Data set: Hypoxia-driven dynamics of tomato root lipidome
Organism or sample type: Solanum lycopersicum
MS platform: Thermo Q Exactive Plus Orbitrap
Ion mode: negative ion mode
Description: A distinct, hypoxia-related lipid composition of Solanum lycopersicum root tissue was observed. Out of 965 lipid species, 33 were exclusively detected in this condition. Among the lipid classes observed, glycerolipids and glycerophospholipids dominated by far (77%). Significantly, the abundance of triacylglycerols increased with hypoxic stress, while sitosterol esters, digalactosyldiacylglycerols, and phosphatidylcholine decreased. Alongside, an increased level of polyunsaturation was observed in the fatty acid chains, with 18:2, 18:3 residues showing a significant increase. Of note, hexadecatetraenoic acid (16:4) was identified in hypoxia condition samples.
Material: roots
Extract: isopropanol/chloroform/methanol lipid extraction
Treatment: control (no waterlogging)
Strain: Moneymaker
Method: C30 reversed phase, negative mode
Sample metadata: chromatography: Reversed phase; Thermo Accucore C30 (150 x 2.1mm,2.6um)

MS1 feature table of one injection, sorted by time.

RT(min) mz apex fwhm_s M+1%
1.41 115.9605 8.2e4 10 -
1.41 144.9799 7.7e4 14 -
1.41 379.1410 6.6e4 10 -
1.41 401.8810 6.5e4 13 -
1.43 265.1364 3.4e5 11 -
1.43 265.0116 2.3e5 8 13
1.43 173.1174 1.7e5 32 -
1.43 630.2208 1.0e5 10 -
1.43 144.8672 7.2e4 10 -
1.46 163.0238 1.3e5 19 -
1.49 257.0487 4.5e5 19 12
1.51 114.9327 4.4e5 27 -
1.51 115.9150 1.1e5 21 -
1.51 115.8786 1.1e5 50 -
1.51 144.8652 1.1e5 34 -
1.51 148.9379 9.1e4 79 -
1.51 397.2264 7.1e4 10 -
1.54 293.1965 3.6e5 6 -
1.54 316.0620 3.3e5 18 17
1.54 130.9277 2.8e5 26 -
1.54 293.0159 2.5e5 8 -
1.54 293.1933 2.3e5 8 -
1.54 271.0645 1.9e5 18 -
1.54 293.2118 1.5e5 10 -
1.54 144.9161 1.3e5 21 -
1.54 423.2752 9.2e4 8 -
1.54 229.1805 7.7e4 22 -
1.54 361.1667 6.8e4 10 -
1.57 393.1046 4.3e5 6 20
1.57 221.1543 2.5e5 24 -
1.57 442.1077 2.1e5 8 -
1.57 441.1100 2.0e5 8 -
1.57 101.9227 1.9e5 179 -
1.57 438.1019 1.6e5 8 -
1.57 443.1066 1.1e5 10 -
1.57 112.9802 9.1e4 29 -
1.57 151.9878 8.8e4 34 -
1.57 428.0733 7.6e4 6 -
1.57 191.9244 7.4e4 68 -
1.57 112.9808 7.3e4 17 -
